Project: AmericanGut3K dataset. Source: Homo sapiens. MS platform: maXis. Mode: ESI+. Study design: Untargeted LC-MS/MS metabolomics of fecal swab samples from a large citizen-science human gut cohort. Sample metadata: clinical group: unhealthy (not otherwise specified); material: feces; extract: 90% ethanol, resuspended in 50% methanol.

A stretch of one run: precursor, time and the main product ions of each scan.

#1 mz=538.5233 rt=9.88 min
m/z 264.267 (100) 520.510 (61) 521.513 (34) 282.279 (32) 265.274 (25) 283.290 (12) 479.324 (11) 252.272 (10) 490.500 (9) 480.327 (8) 299.309 (6) 256.264 (6) 535.333 (6) 245.114 (6) 225.045 (6) 281.292 (5) 219.015 (5) 523.411 (4) 122.938 (4) 312.312 (4) 177.167 (4) 107.031 (4) 107.085 (4) 515.353 (4) 520.432 (4) 239.238 (4) 371.136 (4) 297.285 (3) 459.232 (3) 264.323 (3) 522.526 (3) 265.230 (3) 494.309 (3) 287.845 (3) 503.496 (3) 199.143 (3)

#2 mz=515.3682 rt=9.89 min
m/z 512.511 (100) 513.337 (67) 232.125 (56) 497.234 (51) 446.260 (50) 115.026 (46) 187.150 (44) 327.200 (43) 359.210 (43) 470.317 (40) 123.119 (39) 513.499 (37) 279.125 (34) 101.098 (33) 318.763 (33) 377.164 (33) 499.353 (33) 256.273 (31) 406.839 (31) 513.424 (31) 369.234 (30) 512.954 (30) 255.207 (29) 337.796 (29) 346.361 (29) 347.894 (29) 448.979 (29) 456.453 (29) 497.333 (29) 513.243 (29) 513.179 (27) 489.816 (26)

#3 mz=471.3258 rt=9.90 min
m/z 471.331 (100) 469.309 (9) 415.295 (5) 163.059 (4) 138.065 (4) 176.069 (4) 469.273 (4) 147.007 (3) 469.012 (3) 95.084 (3) 453.263 (3) 468.540 (3) 426.328 (3) 465.677 (3)

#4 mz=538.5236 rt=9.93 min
m/z 264.267 (100) 520.510 (51) 282.285 (21) 265.274 (19) 479.316 (17) 521.513 (12) 538.531 (12) 502.497 (11) 503.507 (11) 256.265 (9) 281.291 (7) 252.274 (6) 535.326 (6) 491.497 (6) 522.521 (6) 254.256 (4) 183.879 (4) 480.327 (4) 311.285 (3) 247.138 (3) 523.421 (3) 208.959 (3) 347.010 (3) 536.361 (3) 124.941 (3) 171.112 (3) 533.357 (3) 149.124 (3) 170.189 (3) 283.255 (3) 165.124 (2) 283.278 (2) 312.346 (2) 322.262 (2) 363.796 (2) 367.791 (2)

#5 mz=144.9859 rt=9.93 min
m/z 121.966 (100) 131.963 (38) 123.965 (3)

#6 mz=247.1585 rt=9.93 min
m/z 124.087 (100) 125.093 (13) 148.086 (5) 148.065 (4) 136.049 (4) 166.124 (3)

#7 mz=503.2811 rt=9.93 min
m/z 503.283 (100) 415.230 (9) 217.108 (8) 501.344 (7) 457.277 (6) 352.202 (6) 266.108 (5) 407.265 (5) 327.202 (4) 411.285 (4) 115.075 (4) 191.180 (4) 500.359 (4) 295.059 (4) 332.334 (4) 399.333 (4) 168.074 (4) 465.015 (4) 311.174 (3) 399.282 (3) 458.278 (3) 336.884 (3) 357.205 (3)

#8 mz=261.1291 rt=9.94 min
m/z 261.133 (100) 115.968 (8) 189.091 (7) 90.976 (5)

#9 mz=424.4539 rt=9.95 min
m/z 424.455 (100) 379.300 (16) 405.329 (13) 90.977 (13) 151.094 (11) 95.088 (11) 195.114 (11) 235.034 (10) 355.280 (9) 381.200 (9) 91.054 (7) 414.267 (6) 421.825 (6)

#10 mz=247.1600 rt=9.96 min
m/z 124.087 (100) 148.085 (12) 166.118 (6) 165.114 (6) 143.119 (4) 206.137 (4) 86.096 (3) 125.083 (3) 189.112 (3) 119.052 (3) 216.146 (3) 126.038 (3)

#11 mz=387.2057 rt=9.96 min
m/z 385.265 (100) 341.200 (44) 295.191 (27) 180.053 (26) 385.211 (22) 283.147 (18) 123.124 (15) 349.105 (14)

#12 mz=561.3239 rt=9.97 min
m/z 561.326 (100) 559.387 (61) 515.312 (20) 559.508 (19) 264.277 (10) 437.196 (10) 419.216 (9) 95.087 (8) 434.884 (8) 280.273 (7) 516.414 (6) 237.156 (6) 309.322 (6) 125.084 (6) 485.300 (6) 479.250 (5) 503.305 (5) 516.324 (5) 348.182 (5) 513.845 (5) 558.467 (5) 559.259 (5) 479.314 (5) 281.298 (4) 379.049 (4) 546.521 (4) 206.895 (4) 543.283 (4) 536.908 (4) 434.309 (4) 478.395 (4) 495.299 (4)

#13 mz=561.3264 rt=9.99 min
m/z 561.325 (100) 559.378 (73) 559.515 (26) 559.298 (7) 310.310 (5) 518.344 (5) 558.513 (5) 299.309 (5) 410.291 (4) 95.089 (4) 154.059 (4) 265.276 (4) 515.323 (4) 81.072 (4) 411.265 (4) 279.286 (4) 457.273 (4) 226.127 (3) 153.088 (3) 282.293 (3) 400.240 (3) 547.520 (3) 247.165 (3) 365.120 (3) 83.084 (3) 124.090 (3) 308.178 (3) 395.244 (3) 528.495 (3) 168.079 (3) 559.456 (3) 532.259 (3) 555.317 (3) 197.226 (2) 190.904 (2) 226.945 (2)

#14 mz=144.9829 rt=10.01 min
m/z 121.966 (100) 131.961 (40) 144.983 (31) 78.970 (5) 80.940 (3) 118.967 (3)

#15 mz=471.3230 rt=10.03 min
m/z 471.329 (100) 163.005 (7) 409.198 (7) 174.060 (7) 117.092 (6) 426.998 (5) 425.327 (5) 343.715 (4) 336.948 (4) 299.160 (4) 425.291 (4) 414.972 (4) 469.365 (3)

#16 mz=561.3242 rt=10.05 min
m/z 559.381 (100) 561.328 (96) 559.524 (32) 515.317 (15) 124.089 (14) 517.330 (12) 282.283 (12) 310.315 (9) 457.164 (8) 544.033 (7) 344.227 (6) 279.229 (5) 90.975 (5) 449.049 (5) 239.198 (5) 283.272 (5) 559.476 (5) 372.234 (5) 107.090 (5) 133.085 (5) 175.095 (5) 216.172 (4) 226.865 (4) 437.193 (4) 479.337 (4) 516.329 (4) 364.782 (4) 115.073 (4) 385.239 (4) 425.146 (4) 503.698 (4) 513.342 (4) 281.288 (4) 375.248 (4) 537.351 (3) 558.537 (3)

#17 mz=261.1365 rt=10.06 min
m/z 261.133 (100) 149.060 (6) 92.982 (5) 259.118 (5) 189.090 (4) 231.032 (3)

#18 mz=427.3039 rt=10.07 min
m/z 427.303 (100) 425.445 (10) 425.189 (8) 190.904 (7) 90.974 (5) 389.003 (5) 420.737 (5) 389.129 (4) 386.290 (4) 190.969 (4) 85.101 (4) 169.174 (3) 184.978 (3) 291.243 (3) 385.195 (3) 425.286 (3) 115.075 (3) 290.095 (3) 386.986 (3) 411.158 (3)

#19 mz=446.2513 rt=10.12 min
m/z 399.226 (100) 425.004 (100) 444.301 (90) 443.292 (84) 216.103 (73) 107.966 (61) 80.950 (57) 115.963 (57) 175.034 (51) 208.941 (47) 133.086 (45) 444.351 (45) 443.327 (43) 444.189 (41) 362.916 (39) 374.184 (39) 386.220 (39) 398.941 (39) 443.253 (39) 253.062 (37) 400.228 (37) 444.221 (33)

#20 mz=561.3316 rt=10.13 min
m/z 559.378 (100) 559.514 (40) 515.318 (14) 282.280 (8) 159.083 (7) 158.962 (6) 558.458 (6) 177.077 (6) 559.800 (5) 163.004 (5) 310.311 (5) 559.275 (5) 124.089 (5) 265.157 (5) 226.944 (4) 264.233 (4) 140.043 (4) 392.995 (4) 558.498 (4) 516.332 (3) 237.112 (3) 469.320 (3) 497.331 (3) 515.875 (3) 558.298 (3) 558.960 (3) 228.205 (3) 246.149 (3) 367.986 (3) 508.134 (3) 537.300 (3) 299.309 (3) 183.046 (3) 382.852 (3) 457.274 (3) 553.278 (2)

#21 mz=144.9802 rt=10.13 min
m/z 121.967 (100) 131.962 (25) 144.983 (24) 131.919 (2) 123.905 (2)

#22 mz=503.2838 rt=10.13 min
m/z 503.287 (100) 457.272 (17) 459.277 (7) 140.071 (7) 346.813 (6) 437.182 (6) 501.319 (5) 501.371 (5) 197.076 (5) 487.190 (5) 150.056 (5) 168.073 (5) 419.007 (4) 399.223 (4) 438.234 (4) 264.985 (4) 304.078 (4) 80.947 (3) 358.346 (3) 501.247 (3) 501.498 (3) 283.257 (3) 332.971 (3) 458.281 (2)

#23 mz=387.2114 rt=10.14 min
m/z 385.258 (100) 341.184 (60) 283.153 (38) 319.008 (22) 349.191 (20) 106.086 (19) 327.213 (18) 133.088 (16) 80.951 (15) 301.801 (14) 90.976 (13) 230.132 (13) 371.222 (13) 246.966 (12) 327.187 (12) 220.002 (11)

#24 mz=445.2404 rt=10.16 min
m/z 445.242 (100) 443.334 (17) 443.300 (16) 399.242 (13) 404.977 (11) 428.266 (5) 428.215 (4) 175.035 (4) 325.247 (4) 400.242 (4) 82.941 (3) 371.171 (3) 386.766 (3) 107.968 (3) 378.990 (3) 427.344 (3) 226.953 (3) 342.012 (3) 399.187 (2)

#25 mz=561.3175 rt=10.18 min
m/z 561.322 (100) 559.380 (83) 515.326 (30) 559.534 (21) 559.476 (11) 341.181 (7) 289.184 (6) 303.246 (6) 472.973 (6) 559.327 (6) 226.955 (6) 559.252 (6) 310.316 (5) 415.216 (5) 184.075 (5) 411.174 (5) 558.460 (5) 559.002 (5) 80.946 (5) 124.092 (5) 424.192 (5) 470.309 (4) 523.888 (4)

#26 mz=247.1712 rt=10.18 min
m/z 124.087 (100) 247.168 (18) 125.090 (12) 148.085 (8) 107.062 (4) 189.109 (4) 151.099 (3) 164.126 (3) 137.983 (3) 166.117 (3)

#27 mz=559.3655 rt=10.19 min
m/z 515.318 (100) 556.362 (84) 555.618 (43) 324.294 (41) 87.045 (40) 303.214 (38) 516.335 (38) 145.086 (35) 195.134 (35) 369.012 (35) 273.199 (34) 203.127 (33) 365.263 (33) 165.041 (31) 557.382 (31) 83.087 (30) 247.212 (30) 515.399 (30) 133.981 (29) 556.463 (29) 515.007 (28) 413.300 (26) 371.219 (24) 504.347 (23) 80.950 (22) 469.316 (20) 491.125 (20) 495.300 (19)

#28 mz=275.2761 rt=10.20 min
m/z 275.274 (100) 257.281 (49) 90.977 (48) 187.021 (43) 206.052 (32) 273.302 (29) 80.940 (24) 83.086 (23) 233.018 (21)

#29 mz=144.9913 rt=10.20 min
m/z 121.967 (100) 131.962 (22) 95.952 (4) 133.964 (4) 123.960 (2)

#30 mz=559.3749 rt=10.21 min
m/z 559.382 (100) 556.374 (13) 557.373 (13) 515.323 (11) 342.720 (5) 557.437 (5) 516.326 (4) 494.276 (4) 488.542 (4) 557.558 (4) 166.050 (3) 242.104 (3) 335.217 (3) 412.282 (3) 469.318 (3) 556.525 (3) 555.869 (3) 556.325 (3) 242.994 (3) 400.240 (3) 479.330 (3) 124.043 (3) 457.275 (3) 554.139 (3) 87.042 (2) 204.132 (2) 492.349 (2) 557.497 (2) 497.035 (2) 557.791 (2)

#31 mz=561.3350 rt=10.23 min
m/z 559.383 (100) 559.516 (31) 558.399 (8) 515.320 (7) 559.457 (6) 200.955 (5) 558.500 (5) 334.980 (4) 376.212 (4) 559.244 (4) 527.318 (4) 516.319 (4) 455.327 (3) 405.199 (3) 315.093 (3) 190.899 (3) 135.104 (3) 281.296 (3) 211.083 (3) 425.397 (3) 400.993 (3) 539.731 (3) 399.224 (2) 412.262 (2) 444.139 (2) 457.276 (2) 282.283 (2) 296.296 (2) 538.119 (2)

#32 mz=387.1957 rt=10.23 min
m/z 385.253 (100) 385.286 (68) 341.189 (52) 80.949 (18) 176.144 (16) 287.149 (13) 385.141 (13) 260.083 (12) 385.168 (12) 90.976 (12) 209.151 (12) 81.069 (11) 385.218 (11) 385.440 (10) 285.980 (8) 317.949 (8)

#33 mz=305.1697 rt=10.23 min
m/z 303.141 (100) 217.083 (44) 247.099 (43) 231.934 (33) 303.305 (33) 302.300 (27)

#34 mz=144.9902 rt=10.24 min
m/z 121.967 (100) 131.962 (12) 123.967 (3)

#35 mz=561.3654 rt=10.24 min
m/z 559.382 (100) 559.516 (40) 515.322 (25) 87.048 (14) 282.272 (12) 479.351 (11) 558.454 (10) 330.852 (9) 514.332 (9) 559.232 (9) 277.127 (9) 558.134 (8) 457.284 (8) 155.073 (8) 193.125 (8) 351.225 (7) 359.205 (7) 216.141 (6) 218.117 (6) 310.306 (6) 472.332 (6) 165.091 (6) 559.308 (6) 222.980 (6) 516.320 (6) 558.295 (6) 158.964 (6) 309.329 (6) 385.227 (6) 332.849 (5) 515.049 (5) 540.497 (5) 379.318 (5) 407.290 (5) 415.227 (5) 522.834 (5)

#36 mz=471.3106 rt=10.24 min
m/z 468.354 (100) 352.755 (98) 312.387 (60) 348.188 (56) 171.150 (54) 291.133 (54) 469.460 (49) 90.976 (47) 249.889 (47) 403.037 (47) 127.852 (44) 199.149 (44) 432.974 (44) 469.322 (40) 435.384 (37)

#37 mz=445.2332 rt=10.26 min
m/z 443.320 (100) 443.281 (98) 341.200 (70) 399.240 (51) 165.092 (49) 441.326 (46) 106.965 (40) 271.157 (39) 336.971 (29) 442.993 (27) 283.179 (25) 256.156 (24) 443.214 (24) 414.305 (23) 407.230 (21)

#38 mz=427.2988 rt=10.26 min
m/z 427.304 (100) 190.900 (12) 189.055 (10) 293.140 (8) 351.302 (6) 90.978 (6) 165.085 (5) 354.334 (5) 405.946 (5) 160.000 (4) 248.121 (4) 359.174 (4) 425.494 (4) 381.248 (4) 424.408 (4) 305.209 (3) 425.289 (3)

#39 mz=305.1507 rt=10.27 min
m/z 303.304 (100) 303.150 (82) 212.239 (49) 215.106 (38) 176.039 (36) 231.061 (34) 80.051 (33) 215.073 (30)

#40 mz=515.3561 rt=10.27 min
m/z 515.356 (100) 513.394 (9) 256.260 (8) 512.463 (6) 512.507 (6) 344.150 (6) 468.351 (6) 513.295 (5) 479.335 (5) 467.350 (5) 320.858 (5) 415.232 (4) 253.111 (4) 347.021 (4) 512.614 (4) 512.922 (4) 513.515 (4) 283.262 (3) 512.357 (3) 288.864 (3) 453.785 (3) 457.356 (3) 175.987 (3) 435.362 (3) 449.998 (3)
